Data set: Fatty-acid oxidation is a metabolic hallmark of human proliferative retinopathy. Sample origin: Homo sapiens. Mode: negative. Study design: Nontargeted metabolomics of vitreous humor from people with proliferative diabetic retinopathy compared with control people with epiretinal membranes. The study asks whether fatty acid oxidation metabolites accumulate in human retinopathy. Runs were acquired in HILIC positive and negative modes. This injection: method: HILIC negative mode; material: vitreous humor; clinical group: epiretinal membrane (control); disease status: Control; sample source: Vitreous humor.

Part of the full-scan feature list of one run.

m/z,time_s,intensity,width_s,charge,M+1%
100.934,151,9.7e5,9,-,-
246.995,151,2.3e5,25,-,-
202.987,151,2.0e5,8,-,-
138.020,151,1.8e5,22,-,-
309.171,151,1.7e5,23,-,-
141.001,151,1.5e5,3,-,-
227.202,152,1.7e5,12,-,-
212.061,152,2.1e5,9,-,-
477.325,152,1.4e5,2,-,-
76.970,152,1.5e6,3,-,-
212.067,152,7.7e5,22,-,-
351.094,152,4.5e5,25,1,20
397.136,152,2.0e5,7,-,-
383.120,153,2.4e5,27,-,-
76.970,154,1.2e6,2,-,-
209.066,154,6.7e5,46,-,-
195.051,154,3.4e5,39,-,-
178.043,154,1.6e5,5,-,-
116.072,155,9.9e5,2,-,-
365.110,155,3.0e5,23,-,-
205.054,155,3.1e5,31,-,-
212.061,155,2.4e5,7,-,-
132.996,155,1.7e5,10,-,-
146.966,155,3.8e5,8,-,-
217.003,155,7.4e5,44,-,-
137.036,155,2.0e5,17,-,-
194.053,156,5.0e5,38,-,-
201.026,156,2.9e5,39,-,-
459.313,156,2.2e5,7,-,-
136.991,156,1.9e5,8,-,-
141.001,156,1.5e5,3,-,-
113.022,156,1.0e6,3,-,-
220.065,156,3.0e5,32,-,-
233.046,156,2.7e5,5,-,-
334.144,156,2.3e5,7,-,-
247.062,156,2.3e5,6,-,-
416.270,156,3.7e5,10,-,-
202.054,156,2.1e5,26,-,-
256.236,157,2.0e5,29,-,-
160.912,157,3.4e5,39,-,-
120.425,157,1.6e5,6,-,-
239.060,157,1.5e5,5,-,-
448.260,157,1.4e5,8,1,25
167.378,157,1.3e5,5,-,-
175.050,157,3.6e5,25,-,-
211.010,157,2.9e5,27,-,-
493.318,157,2.6e5,9,-,-
263.107,157,2.2e5,9,-,-
432.265,157,2.2e5,8,-,-
71.014,157,1.9e5,5,-,-
257.070,158,9.8e5,6,-,-
117.001,158,2.1e5,7,-,-
391.239,158,1.8e5,9,-,-
235.064,158,1.4e5,7,-,-
291.102,158,2.3e5,12,-,-
141.011,159,6.5e5,4,-,-
99.006,159,1.2e6,5,-,-
243.030,159,2.2e5,4,-,-
420.265,159,1.6e5,3,-,-
117.075,159,1.2e6,1,-,-
461.291,159,1.6e5,3,-,-
406.249,159,1.5e5,6,-,-
495.304,159,1.4e5,3,-,-
94.981,159,1.7e6,6,-,-
100.934,159,9.3e5,13,-,-
390.255,159,3.2e5,10,-,-
329.146,159,1.6e5,2,-,-
261.127,159,1.4e5,3,-,-
105.989,159,1.4e5,2,-,-
190.999,160,1.5e5,4,-,-
434.300,160,2.7e5,9,-,-
568.387,160,2.6e5,6,-,-
116.067,160,1.9e5,2,-,-
306.149,160,1.6e5,7,-,-
523.328,160,1.5e5,6,-,-
342.159,160,1.6e6,6,-,-
328.144,160,1.2e6,6,-,-
197.068,160,3.3e5,6,-,-
497.313,160,3.3e5,6,-,-
508.317,160,3.1e5,11,-,-
408.284,160,3.0e5,9,-,-
356.175,160,2.2e5,4,-,-
475.307,160,2.1e5,8,1,44
201.049,160,3.8e5,4,-,-
112.986,160,3.2e5,14,-,-
296.135,160,3.0e5,3,-,-
582.403,160,2.4e5,3,-,-
85.027,160,1.5e5,5,-,-
176.984,161,5.7e5,20,-,-
100.497,161,2.5e5,8,-,-
197.037,161,2.1e5,4,-,-
117.069,161,1.7e5,3,-,-
170.080,161,1.2e6,4,-,-
414.255,161,3.1e5,10,-,-
199.171,161,1.8e5,4,-,-
118.076,161,1.7e5,4,-,-
184.059,161,1.5e6,5,1,8
492.286,161,3.1e5,11,-,-
156.064,161,2.9e5,4,-,-
289.073,161,2.0e5,11,-,-
212.061,161,1.9e5,2,-,-
556.387,161,1.5e5,2,-,-
99.006,161,1.7e6,1,-,-
178.087,161,2.3e5,16,-,-
238.067,161,2.0e5,5,-,-
506.301,161,1.9e5,2,-,-
255.133,162,1.0e6,4,-,-
214.079,162,3.1e5,23,-,-
467.302,162,2.5e5,9,-,-
353.201,162,1.6e5,4,-,-
337.206,162,1.3e5,2,-,-
141.011,162,1.3e6,4,-,-
280.078,162,9.1e5,5,1,11
435.276,162,2.3e5,7,-,-
554.372,162,1.7e5,2,-,-
537.343,162,3.4e5,8,-,-
174.059,162,3.2e5,20,-,-
463.307,162,3.1e5,11,-,-
320.071,162,2.4e5,2,-,-
581.371,162,1.6e5,7,-,-
482.302,163,2.0e5,4,-,-
402.074,163,1.5e5,2,-,-
207.059,163,1.4e5,8,-,-
551.359,163,3.5e5,8,1,17
499.328,163,3.0e5,6,1,18
343.162,163,1.9e5,6,-,-
510.296,163,1.5e5,3,-,-
266.062,163,1.4e5,4,-,-
481.318,163,2.2e5,7,1,21
362.081,164,6.9e5,5,-,-
526.346,164,2.7e5,6,-,-
526.087,164,1.9e5,4,-,-
141.000,164,2.2e5,9,-,-
235.018,164,1.7e5,7,-,-
439.307,164,1.3e5,13,-,-
309.175,164,4.7e5,3,1,10
444.085,164,4.1e5,5,-,-
299.117,165,9.4e5,17,-,-
267.091,165,3.4e5,21,-,-
303.005,165,2.2e5,6,-,-
175.037,165,2.3e5,2,-,-
317.021,165,2.2e5,7,-,-
418.249,165,1.3e5,2,-,-
486.315,165,1.5e5,4,-,-
166.994,165,1.3e5,3,-,-
246.981,166,2.4e5,4,-,-
212.061,166,1.9e5,5,-,-
253.075,166,4.4e5,18,-,-
141.028,166,2.3e5,6,-,-
114.025,166,1.7e5,1,-,-
139.979,166,1.7e5,2,-,-
256.236,166,1.6e5,2,-,-
399.024,166,1.5e5,4,-,-
83.011,166,1.5e5,4,-,-
293.180,166,4.4e5,3,-,-
299.006,166,1.7e5,2,-,-
416.270,166,1.6e5,2,-,-
141.022,166,1.7e6,7,-,-
116.972,166,1.8e5,4,-,-
239.096,166,1.6e5,4,-,-
287.098,166,1.4e5,7,-,-
467.012,166,1.4e5,3,-,-
223.031,167,1.9e5,2,-,-
157.012,167,1.8e5,2,-,-
378.123,167,2.4e5,6,-,-
129.006,167,1.5e5,2,-,-
331.000,168,4.0e5,17,-,-
385.008,168,2.8e5,6,-,-
169.017,168,3.5e5,18,-,-
270.102,168,1.5e5,2,-,-
265.148,168,1.4e6,3,-,-
300.120,168,1.5e5,1,-,-
489.284,169,1.4e5,3,-,-
102.056,169,5.3e5,6,-,-
266.151,169,2.5e5,3,-,-
248.997,169,2.4e5,1,-,-
223.031,169,2.2e5,2,-,-
221.085,169,1.7e5,1,-,-
233.155,169,1.4e5,5,-,-
305.009,169,1.8e5,2,-,-
161.046,170,1.7e5,2,-,-
286.105,170,2.9e5,14,-,-
467.011,170,1.7e5,5,-,-
196.059,170,3.4e5,6,-,-
240.979,170,2.4e5,2,-,-
334.144,170,1.6e5,3,-,-
195.025,171,4.6e5,18,-,-
358.995,171,1.5e5,9,-,-
212.061,171,2.0e5,3,-,-
239.096,171,1.7e5,4,-,-
592.029,171,1.8e5,4,-,-
114.056,171,5.2e5,8,-,-
171.028,172,1.8e5,6,-,-
154.947,172,1.7e5,6,-,-
339.200,172,2.7e5,4,-,-
305.009,172,2.2e5,3,-,-
432.265,172,1.9e5,7,-,-
325.185,173,4.7e5,5,-,-
250.145,173,3.4e5,5,-,-
223.011,173,2.0e5,3,-,-
486.315,173,1.6e5,2,-,-
213.075,173,4.3e5,19,-,-
475.307,173,2.1e5,3,-,-
485.025,173,1.9e5,2,-,-
391.239,173,1.6e5,2,-,-
127.051,173,1.4e5,7,-,-
82.003,173,2.8e5,4,-,-
508.317,173,2.7e5,2,-,-
101.024,173,2.6e5,2,-,-
144.024,173,2.6e5,2,-,-
605.041,173,2.6e5,3,-,-
599.381,173,1.7e5,8,-,-
130.088,174,3.1e5,7,-,-
311.169,174,5.2e5,4,-,-
220.065,175,2.0e5,1,-,-
123.012,175,1.6e5,2,-,-
194.082,175,2.0e5,3,-,-
297.153,175,2.0e5,2,-,-
420.266,175,1.7e5,3,-,-
178.088,176,2.1e5,3,-,-
620.026,176,1.9e5,3,-,-
200.989,176,1.8e5,3,-,-
212.086,176,4.2e5,6,-,-
413.003,176,2.9e5,1,-,-
495.006,176,2.1e5,2,-,-
253.021,177,2.0e5,2,-,-
387.000,177,2.8e5,2,-,-
592.029,177,2.6e5,2,-,-
212.085,178,4.8e5,8,-,-
305.041,178,3.7e5,14,-,-
581.371,178,2.2e5,1,-,-
306.149,178,2.1e5,3,-,-
148.044,178,1.5e6,6,-,-
365.223,178,4.1e5,2,-,-
215.074,178,3.9e5,4,-,-
649.032,178,3.9e5,6,-,-
286.105,178,2.9e5,2,-,-
577.010,178,1.9e5,4,-,-
230.047,178,1.2e6,6,-,-
510.025,178,2.8e5,12,-,-
394.054,178,2.1e5,1,-,-
97.027,178,2.0e5,2,-,-
442.271,178,1.9e5,3,-,-
312.050,179,2.4e5,5,-,-
183.086,180,3.6e5,6,-,-
489.284,180,2.1e5,2,-,-
122.022,180,2.9e5,9,-,-
175.035,180,2.3e5,4,-,-
257.046,180,1.4e6,61,-,-
359.032,180,9.7e5,62,-,-
567.029,180,3.8e5,12,-,-
82.003,180,3.1e5,5,-,-
387.000,180,3.1e5,2,-,-
538.020,180,3.1e5,3,-,-
717.047,180,2.0e5,8,-,-
70.340,181,2.2e5,9,-,-
406.250,181,1.9e5,4,-,-
141.029,181,6.0e5,5,-,-
141.006,181,5.1e5,2,-,-
223.031,181,4.0e5,3,-,-
201.026,181,2.5e5,3,-,-
506.302,181,2.1e5,8,-,-
247.078,182,3.6e5,5,-,-
235.112,182,2.9e5,2,-,-
98.949,182,2.2e5,3,-,-
101.024,182,2.0e5,2,-,-
278.154,182,2.1e5,3,-,-
475.307,182,1.8e5,10,-,-
428.023,182,4.3e5,11,-,-
129.005,182,2.2e5,2,-,-
328.078,182,6.9e5,5,-,-
112.986,182,2.7e5,4,-,-
537.343,182,2.6e5,2,-,-
448.260,182,2.1e5,4,-,-
207.075,182,1.4e5,5,-,-
523.037,183,5.3e5,16,-,-
739.003,183,3.4e5,3,-,-
147.045,183,3.0e5,2,-,-
286.105,183,2.8e5,1,-,-
214.079,183,2.6e5,1,-,-
121.030,183,2.5e5,4,-,-
82.003,183,2.8e5,3,-,-
158.912,183,1.9e5,2,-,-
299.006,183,2.2e5,3,-,-
492.084,184,4.4e5,4,-,-
410.081,184,4.4e5,5,-,-
605.041,184,2.9e5,5,-,-
574.088,184,2.2e5,4,-,-
248.997,185,2.1e5,3,-,-
634.041,185,1.4e6,33,-,-
212.085,185,4.4e5,10,-,-
283.264,185,1.4e6,9,1,24
416.053,185,5.6e5,7,-,-
70.340,185,2.6e5,2,-,-
277.028,185,1.2e6,71,1,6
389.031,185,1.2e6,40,-,-
187.007,185,5.6e5,4,-,-
292.011,185,3.5e5,1,-,-
498.056,185,3.5e5,3,-,-
580.060,185,3.3e5,2,-,-
499.328,185,3.1e5,8,-,-
365.267,185,2.9e5,3,-,-
116.972,185,2.4e5,2,-,-
214.082,186,3.3e5,5,-,-
212.086,186,4.5e5,5,-,-
252.047,186,5.0e5,5,-,-
456.017,187,3.0e5,4,-,-
286.105,187,2.5e5,2,-,-
76.970,187,2.0e5,5,-,-
334.050,187,6.1e5,6,-,-
140.963,187,6.1e5,35,-,-
551.359,187,2.3e5,2,-,-
374.014,187,3.2e5,10,-,-
619.023,187,1.0e6,37,-,-
716.045,187,7.6e5,30,-,-
493.318,187,2.8e5,1,-,-
70.340,187,2.6e5,4,-,-
307.098,187,2.5e5,3,-,-
171.139,187,2.5e5,2,-,-
223.011,187,2.4e5,2,-,-
207.075,187,1.5e5,2,-,-
172.992,188,6.4e5,4,-,-
510.025,188,3.3e5,2,-,-
253.021,188,2.0e5,3,-,-
255.233,189,1.7e6,10,-,-
435.276,189,2.9e5,3,-,-
508.317,189,2.5e5,1,-,-
236.093,189,2.1e5,4,-,-
592.029,189,1.7e5,12,-,-
214.082,190,2.7e5,2,-,-
70.340,190,2.4e5,2,-,-
212.085,191,4.3e5,2,-,-
499.328,191,3.1e5,7,-,-
390.034,191,2.2e5,2,-,-
731.037,191,5.0e5,7,-,-
420.265,191,1.3e5,4,-,-
256.236,191,3.5e5,6,-,-
212.065,191,5.2e5,16,-,-
307.028,192,1.3e6,46,-,-
673.030,192,5.1e5,35,-,-
442.271,192,2.3e5,3,-,-
497.313,192,2.2e5,2,-,-
220.065,192,1.9e5,2,-,-
225.024,192,8.0e5,35,-,-
286.105,192,3.1e5,4,-,-
337.236,192,3.0e5,2,-,-
293.176,192,2.2e5,2,-,-
141.027,192,8.8e5,5,-,-
195.051,192,3.3e5,4,-,-
504.996,192,2.3e5,4,-,-
212.085,192,3.8e5,4,-,-
305.041,193,3.7e5,2,-,-
485.025,193,2.2e5,3,-,-
271.062,193,2.4e5,3,-,-
277.144,193,2.4e5,4,-,-
448.260,193,2.0e5,2,-,-
207.075,193,1.5e5,3,-,-
701.027,193,6.1e5,32,-,-
717.047,193,2.5e5,7,-,-
591.026,194,1.1e6,38,-,-
112.986,194,2.3e5,3,-,-
537.016,194,1.5e6,37,-,-
635.043,194,4.7e5,4,-,-
292.011,194,3.2e5,4,-,-
432.265,194,2.3e5,4,-,-
441.035,195,8.5e5,46,-,-
374.014,195,4.4e5,4,-,-
305.041,195,4.0e5,1,-,-
100.934,195,3.5e5,4,-,-
223.031,195,3.4e5,1,-,-
553.037,195,6.4e5,32,-,-
179.056,195,4.0e5,7,-,-
174.059,195,3.7e5,1,-,-
435.276,195,3.2e5,2,-,-
214.079,195,3.0e5,1,-,-
278.154,195,2.2e5,3,-,-
141.071,195,5.8e5,41,-,-
492.990,195,4.6e5,7,-,-
305.041,195,4.0e5,2,-,-
383.234,195,2.2e5,1,-,-
249.977,196,2.9e5,4,-,-
227.202,196,2.4e5,2,-,-
136.991,196,2.4e5,2,-,-
253.021,196,2.2e5,3,-,-
177.047,196,2.8e5,3,-,-
495.006,196,2.7e5,2,-,-
526.346,196,2.3e5,4,-,-
171.139,196,2.7e5,2,-,-
203.083,197,9.4e5,6,-,-
129.056,197,7.6e5,8,-,-
140.964,197,5.8e5,9,-,-
211.059,197,3.4e5,4,-,-
486.315,197,3.2e5,1,-,-
119.017,197,6.3e5,2,-,-
205.160,198,1.9e5,2,-,-
212.086,198,4.3e5,5,-,-
195.025,198,3.7e5,7,-,-
285.086,198,3.5e5,5,-,-
141.035,198,3.4e5,3,-,-
317.021,198,2.3e5,5,-,-
